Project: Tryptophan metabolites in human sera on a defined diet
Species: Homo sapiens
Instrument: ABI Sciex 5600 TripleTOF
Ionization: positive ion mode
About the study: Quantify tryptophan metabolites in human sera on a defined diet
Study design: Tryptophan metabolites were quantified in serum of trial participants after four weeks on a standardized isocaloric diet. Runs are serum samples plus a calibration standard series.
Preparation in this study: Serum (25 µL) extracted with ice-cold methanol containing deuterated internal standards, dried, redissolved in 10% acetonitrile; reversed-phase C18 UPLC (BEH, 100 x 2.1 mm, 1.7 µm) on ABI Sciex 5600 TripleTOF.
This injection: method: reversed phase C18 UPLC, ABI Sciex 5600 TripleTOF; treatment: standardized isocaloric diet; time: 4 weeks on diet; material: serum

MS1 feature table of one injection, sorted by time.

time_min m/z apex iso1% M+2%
17.17 113.141 7.0e2 - -
17.21 356.333 1.9e3 28 -
17.21 384.368 1.4e3 59 -
17.21 350.333 9.1e2 60 -
17.21 399.309 7.2e2 - -
17.33 56.052 1.3e3 - -
17.48 282.309 1.7e5 27 4
17.48 329.283 2.7e3 28 -
17.52 265.280 6.9e3 24 4
17.52 304.294 3.1e3 - -
17.52 247.267 2.6e3 - -
17.52 281.420 2.3e3 - -
17.52 283.170 1.0e3 - -
17.52 270.308 8.6e2 - -
17.52 248.272 8.5e2 - -
17.56 269.255 1.1e3 - -
17.56 237.246 6.5e2 - -
17.60 478.384 1.2e3 40 -
17.60 122.106 9.7e2 15 -
17.75 60.048 1.3e3 - -
17.79 283.312 1.7e4 - -
17.83 265.280 1.5e3 20 -
17.83 304.294 7.2e2 - -
17.86 56.052 1.4e3 4 -
17.86 354.376 7.1e2 29 -
17.90 282.308 6.8e4 - -
17.90 284.315 1.6e3 11 -
18.02 305.281 3.3e3 24 -
18.17 343.826 8.9e3 24 -
18.21 184.091 1.3e3 - -
18.21 264.297 8.3e2 27 -
18.25 371.307 8.2e2 48 -
18.40 343.324 1.6e4 - -
18.40 270.308 6.5e2 - -
18.48 281.277 4.4e3 22 -
18.48 263.264 4.0e3 23 -
18.48 245.252 8.8e2 - -
18.98 398.807 1.8e3 71 -
18.98 478.384 1.6e3 32 -
18.98 357.341 1.2e3 60 -
18.98 411.816 9.9e2 75 -
18.98 412.824 8.9e2 - -
18.98 409.801 6.4e2 48 -
19.05 370.300 8.8e2 - -
19.05 211.190 8.6e2 20 -
19.05 431.433 6.6e2 24 -
19.09 342.316 6.2e3 48 -
19.09 228.218 6.0e3 14 2
19.09 408.354 5.8e3 27 6
19.09 226.203 4.6e3 16 -
19.09 209.174 1.8e3 11 -
19.09 208.190 8.8e2 - -
19.09 244.215 8.7e2 15 -
19.09 173.148 8.3e2 15 -
19.09 191.161 8.1e2 - -
19.09 250.203 7.8e2 - -
19.09 221.197 6.8e2 - -
19.09 193.177 6.7e2 13 -
19.17 184.091 1.3e3 9 -
19.17 370.298 1.3e3 61 -
